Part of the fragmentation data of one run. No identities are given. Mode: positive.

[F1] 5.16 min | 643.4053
peak_mz	624.238	624.984	579.014	603.273	406.985	634.683	580.133	581.092	582.727	617.089	275.178	511.161	636.023	537.209	555.055	625.173	618.272	600.114	599.005	533.022	599.276	523.772	556.991	605.837	607.106	587.116	591.150	577.059	625.907	343.366	517.428	526.366	602.195	620.585	627.097	259.033
I	100	55	52	49	49	47	45	42	41	39	38	38	35	34	33	33	30	29	28	28	28	27	27	26	26	26	25	24	24	23	23	23	23	23	23	23

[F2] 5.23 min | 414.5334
peak_mz	396.274	343.241	397.336	399.208	344.367	398.207	141.034	211.044	145.126	283.022	395.185	397.980	406.804	299.932	143.151	157.027	183.056	372.991	142.047	387.057	288.066	367.679	345.147	321.928	150.072	283.897	305.085	375.022	133.084	395.978	404.209	301.011	193.959	279.022	253.029	171.115
I	100	48	33	32	29	24	23	18	18	17	16	15	15	15	14	13	13	12	12	12	12	11	11	11	11	10	10	10	10	10	10	10	9	9	9	9

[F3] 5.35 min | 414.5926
peak_mz	395.214	396.302	397.183	398.179	395.954	399.170	169.088	356.899	396.864	384.255	233.084	231.986	253.084	157.134	223.075	376.966	343.299	387.138	159.102	368.224	209.993	334.944	394.148	301.182	371.901	377.915	142.992	297.097	388.021	313.866	350.993	325.105	211.178	135.959	406.743	214.084
I	100	85	77	56	54	38	35	34	34	33	33	31	30	29	29	28	27	25	24	24	23	22	21	21	20	19	18	18	18	17	16	16	16	16	15	15

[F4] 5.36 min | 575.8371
peak_mz	574.275	414.314	412.291	558.249	413.318	415.281	556.365	559.278	396.304	397.348	416.252	395.312	515.733	411.105	334.022	170.991	513.709	295.022	457.334	313.084	521.959	287.178	558.515	175.146	273.127	285.130	557.307	327.027	368.299	499.178	283.303	545.960	215.134	557.453	547.263	531.234
I	100	80	54	25	25	17	10	9	8	6	6	6	5	5	4	4	4	4	4	4	4	3	3	3	3	3	3	3	3	2	2	2	2	2	2	2

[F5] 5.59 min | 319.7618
peak_mz	301.019	302.012	304.013	273.052	272.022	263.040	305.022	276.972	249.056	260.999	303.065
I	100	18	11	9	8	8	3	3	3	2	2

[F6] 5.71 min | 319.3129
peak_mz	301.031	301.985	304.002	271.991	273.023	305.057	262.991	276.987	264.107	243.026	241.994
I	100	15	14	14	6	4	4	4	3	2	2

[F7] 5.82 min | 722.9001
peak_mz	560.324	398.304	561.364	399.302	562.359	380.269	381.316	366.259	560.751
I	100	52	47	16	9	8	5	3	2

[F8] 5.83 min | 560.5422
peak_mz	398.330	399.316	380.356	400.321	542.283	381.337
I	100	33	11	4	3	3

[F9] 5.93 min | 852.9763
peak_mz	706.431	707.415	398.288	708.407	399.280	380.246	560.328
I	100	40	24	8	7	2	2

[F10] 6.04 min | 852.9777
peak_mz	706.462	707.379	398.337	708.394	399.313	380.326	561.400
I	100	43	22	10	5	3	3

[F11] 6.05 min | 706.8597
peak_mz	560.367	561.319	398.354	399.340	562.314	380.286	366.329	253.232	381.343	563.290
I	100	36	30	8	6	4	3	3	2	2

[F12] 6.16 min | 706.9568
peak_mz	560.366	561.330	398.308	562.401	399.247	380.245
I	100	40	35	9	8	5

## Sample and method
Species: Fungi
Mass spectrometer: amaZon X
Study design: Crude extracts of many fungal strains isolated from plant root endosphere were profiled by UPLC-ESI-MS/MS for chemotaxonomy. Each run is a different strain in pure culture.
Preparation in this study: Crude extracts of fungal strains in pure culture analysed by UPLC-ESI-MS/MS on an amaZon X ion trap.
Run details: method: UPLC-ESI-MS/MS, amaZon X; material: crude extract of pure fungal culture; setting: root endosphere isolate
Study: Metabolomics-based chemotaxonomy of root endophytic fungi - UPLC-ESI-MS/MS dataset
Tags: Endophytes, Fungi
Repository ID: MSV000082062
